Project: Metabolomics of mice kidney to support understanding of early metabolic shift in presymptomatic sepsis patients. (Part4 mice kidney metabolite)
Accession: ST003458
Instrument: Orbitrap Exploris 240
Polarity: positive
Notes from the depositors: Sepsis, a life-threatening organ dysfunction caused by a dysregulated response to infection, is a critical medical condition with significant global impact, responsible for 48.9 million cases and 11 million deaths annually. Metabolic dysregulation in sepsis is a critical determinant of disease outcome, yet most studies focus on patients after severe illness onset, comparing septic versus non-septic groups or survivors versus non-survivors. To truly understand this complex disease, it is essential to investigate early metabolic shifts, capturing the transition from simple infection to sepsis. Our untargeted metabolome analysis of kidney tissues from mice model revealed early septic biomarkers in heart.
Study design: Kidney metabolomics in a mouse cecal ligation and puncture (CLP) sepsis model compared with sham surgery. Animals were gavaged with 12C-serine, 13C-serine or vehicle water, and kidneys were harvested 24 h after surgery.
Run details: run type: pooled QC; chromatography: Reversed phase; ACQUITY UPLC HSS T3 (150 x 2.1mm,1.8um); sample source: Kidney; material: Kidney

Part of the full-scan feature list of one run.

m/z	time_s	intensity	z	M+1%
611.388	344	3.7e5	1	34
398.222	344	3.6e5	-	-
379.234	344	2.7e5	-	-
72.081	344	1.2e6	-	-
225.121	344	1.1e6	-	-
340.198	344	1.1e6	-	-
268.127	344	8.5e5	-	-
229.118	344	6.2e5	-	-
317.161	344	4.5e5	-	-
161.071	344	3.3e5	-	-
603.799	344	2.6e5	-	-
275.160	344	2.6e5	-	-
228.134	344	2.5e5	-	-
373.281	345	1.7e6	1	18
380.193	345	1.3e6	2	38
286.175	345	7.4e5	-	-
256.850	345	6.7e5	3	33
442.267	345	6.2e5	-	-
714.488	345	5.0e5	1	40
421.255	345	4.8e5	1	21
535.327	345	3.3e5	2	55
442.518	345	3.2e5	-	-
300.202	345	3.0e5	-	-
623.964	345	2.6e5	-	-
345.250	346	9.7e5	1	17
585.809	346	7.4e5	2	58
552.966	346	5.5e5	3	71
505.256	346	4.8e5	-	-
298.128	346	4.6e5	-	-
494.766	346	3.9e5	-	-
607.327	346	3.6e5	3	80
558.325	346	3.4e5	-	-
372.170	346	2.4e5	-	-
281.150	346	1.6e6	1	18
540.801	346	1.5e6	2	58
474.258	346	7.0e5	2	48
504.282	346	6.4e5	1	29
359.240	346	6.2e5	-	-
430.230	346	6.0e5	2	38
361.245	346	4.6e5	-	-
405.746	346	2.4e5	-	-
283.127	346	2.4e5	-	-
563.839	346	2.4e5	-	-
234.134	346	2.4e5	-	-
279.134	347	1.1e6	1	13
401.287	347	8.9e5	-	-
473.308	347	8.1e5	-	-
302.160	347	3.8e5	-	-
521.259	347	3.0e5	2	38
90.055	348	2.0e6	-	-
282.143	348	1.9e6	1	9
258.074	348	1.5e6	-	-
184.097	348	1.1e6	-	-
423.224	348	6.1e5	1	30
456.234	348	5.8e5	1	32
493.148	348	5.3e5	-	-
290.171	348	4.7e5	-	-
598.308	348	4.4e5	-	-
422.246	348	4.3e5	3	48
482.764	348	3.7e5	-	-
221.116	348	3.3e5	-	-
312.153	348	3.2e5	-	-
580.346	348	3.0e5	-	-
602.003	348	2.7e5	-	-
395.229	348	2.6e5	-	-
240.079	348	1.4e6	-	-
516.755	348	1.3e6	2	40
554.625	348	5.3e5	3	61
450.767	348	4.7e5	2	43
269.159	348	4.4e5	-	-
449.783	348	4.1e5	2	47
494.297	348	3.7e5	-	-
721.866	348	3.7e5	2	55
333.156	348	3.3e5	-	-
591.299	348	2.8e5	-	-
259.105	348	2.8e5	-	-
312.130	348	2.6e5	-	-
179.070	349	2.0e6	-	-
517.276	349	1.4e6	2	58
384.115	349	1.2e6	1	20
331.198	349	6.9e5	-	-
136.076	349	6.0e5	-	-
618.365	349	5.7e5	3	99
427.583	349	5.6e5	-	-
542.338	349	4.4e5	3	83
569.796	349	4.3e5	2	53
137.060	349	3.7e5	-	-
640.871	349	3.5e5	2	67
437.251	349	3.1e5	-	-
526.262	349	2.9e5	-	-
353.180	349	2.6e5	-	-
360.214	350	9.3e5	1	15
221.170	350	7.6e5	-	-
288.192	350	7.4e5	-	-
404.193	350	6.7e5	1	23
430.278	350	5.8e5	-	-
206.139	350	4.6e5	-	-
218.079	350	4.2e5	-	-
550.657	350	3.5e5	-	-
544.256	350	3.3e5	-	-
